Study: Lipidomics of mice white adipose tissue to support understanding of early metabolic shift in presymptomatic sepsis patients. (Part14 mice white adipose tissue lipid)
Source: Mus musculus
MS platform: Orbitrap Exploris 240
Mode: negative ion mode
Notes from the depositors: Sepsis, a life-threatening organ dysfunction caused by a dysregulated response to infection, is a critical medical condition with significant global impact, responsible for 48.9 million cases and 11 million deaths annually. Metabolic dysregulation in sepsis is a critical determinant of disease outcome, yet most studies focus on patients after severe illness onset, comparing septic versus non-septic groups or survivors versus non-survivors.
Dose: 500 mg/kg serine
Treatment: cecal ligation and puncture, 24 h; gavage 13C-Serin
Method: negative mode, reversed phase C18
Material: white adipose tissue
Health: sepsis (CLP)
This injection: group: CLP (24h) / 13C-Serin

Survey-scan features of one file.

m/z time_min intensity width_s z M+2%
940.161 7.89 2.3e5 7 1 46
1011.128 7.89 1.8e5 9 1 -
1027.523 7.89 1.4e5 14 - -
869.165 7.90 1.1e6 8 1 92
521.082 7.90 7.4e5 7 1 38
229.874 7.90 2.6e5 25 - -
1040.075 7.90 2.5e5 6 1 31
591.218 7.90 2.3e5 9 - -
1028.048 7.90 2.2e5 8 1 105
929.131 7.90 1.7e5 8 1 -
903.157 7.90 1.5e5 7 - -
567.088 7.92 9.2e5 7 1 33
803.105 7.92 8.5e5 7 1 58
602.241 7.92 7.9e5 9 - -
610.273 7.92 7.9e5 8 1 33
207.837 7.92 3.7e5 16 - -
964.549 7.92 2.4e5 12 - -
815.175 7.92 2.4e5 9 1 -
818.159 7.92 2.1e5 8 1 42
931.133 7.92 2.1e5 7 - -
896.188 7.92 1.9e5 9 - -
239.903 7.92 1.6e5 31 - -
504.135 7.92 1.5e5 15 - -
600.244 7.93 1.2e6 9 - -
879.193 7.93 1.2e6 7 1 66
958.533 7.93 4.4e5 12 1 22
924.074 7.93 3.3e5 9 - -
863.162 7.93 3.1e5 7 1 69
818.547 7.93 3.0e5 11 - -
922.074 7.93 2.9e5 10 1 -
956.153 7.93 1.9e5 6 1 59
880.538 7.93 1.5e5 11 1 -
604.240 7.93 1.5e5 8 1 -
786.528 7.94 7.8e5 12 1 -
591.348 7.94 3.3e5 7 1 -
1026.520 7.94 2.8e5 10 - -
1039.077 7.94 2.6e5 8 - -
620.301 7.94 2.0e5 7 1 -
896.562 7.95 8.7e5 11 1 17
590.215 7.95 6.5e5 9 - -
592.212 7.95 6.0e5 9 - -
256.955 7.95 5.7e5 27 - -
493.242 7.95 3.5e5 25 - -
603.244 7.95 3.0e5 9 - -
229.920 7.95 2.2e5 17 - -
594.209 7.95 1.9e5 9 - -
845.565 7.95 1.5e5 11 - -
965.553 7.95 1.4e5 10 - -
868.465 7.96 1.8e5 7 1 -
722.293 7.96 1.5e5 13 - -
806.495 7.98 2.2e5 10 1 -
1077.107 8.01 1.7e5 9 - -
966.103 8.03 2.8e5 7 1 102
978.130 8.03 1.8e5 7 - -
994.202 8.03 1.6e5 5 - -
1063.125 8.03 1.6e5 5 - -
995.196 8.04 2.2e5 11 - -
1056.095 8.04 2.0e5 3 - -
1049.158 8.04 1.8e5 14 - -
1108.109 8.04 1.6e5 5 - -
1027.194 8.05 3.4e5 14 - -
1039.131 8.05 3.0e5 5 - -
1094.100 8.05 2.9e5 12 - -
1065.212 8.05 2.6e5 12 1 71
1110.107 8.05 2.1e5 14 - -
1065.124 8.05 1.6e5 5 - -
1101.133 8.06 3.3e5 13 1 -
1029.098 8.06 1.9e5 12 - -
1019.221 8.07 1.1e6 10 1 -
948.197 8.07 3.7e5 5 - -
1070.064 8.07 3.5e5 15 1 -
986.212 8.07 1.7e5 5 - -
953.129 8.08 7.3e5 6 1 -
1068.064 8.08 5.4e5 13 - -
995.124 8.08 5.0e5 10 1 -
952.107 8.08 4.0e5 7 1 -
956.126 8.08 2.4e5 7 1 -
730.177 8.08 2.4e5 17 - -
836.580 8.08 2.1e5 7 - -
1079.111 8.08 1.9e5 8 - -
508.875 8.08 1.7e5 5 - -
320.886 8.08 1.6e5 6 - -
390.095 8.08 1.5e5 8 - -
1026.196 8.09 8.9e5 14 - -
1006.153 8.09 4.0e5 9 - -
976.232 8.09 3.3e5 8 - -
998.122 8.09 3.0e5 10 1 -
1103.132 8.09 2.3e5 12 - -
996.195 8.09 2.1e5 12 - -
1111.107 8.09 1.7e5 11 - -
225.025 8.10 1.3e6 6 - -
463.113 8.10 6.5e5 7 - -
741.159 8.10 6.4e5 6 - -
298.047 8.10 5.9e5 8 - -
299.044 8.10 5.2e5 6 - -
952.333 8.10 4.3e5 6 1 -
1055.095 8.10 3.4e5 12 - -
1100.132 8.10 3.4e5 8 - -
201.071 8.10 3.2e5 4 - -
440.888 8.10 2.2e5 19 - -
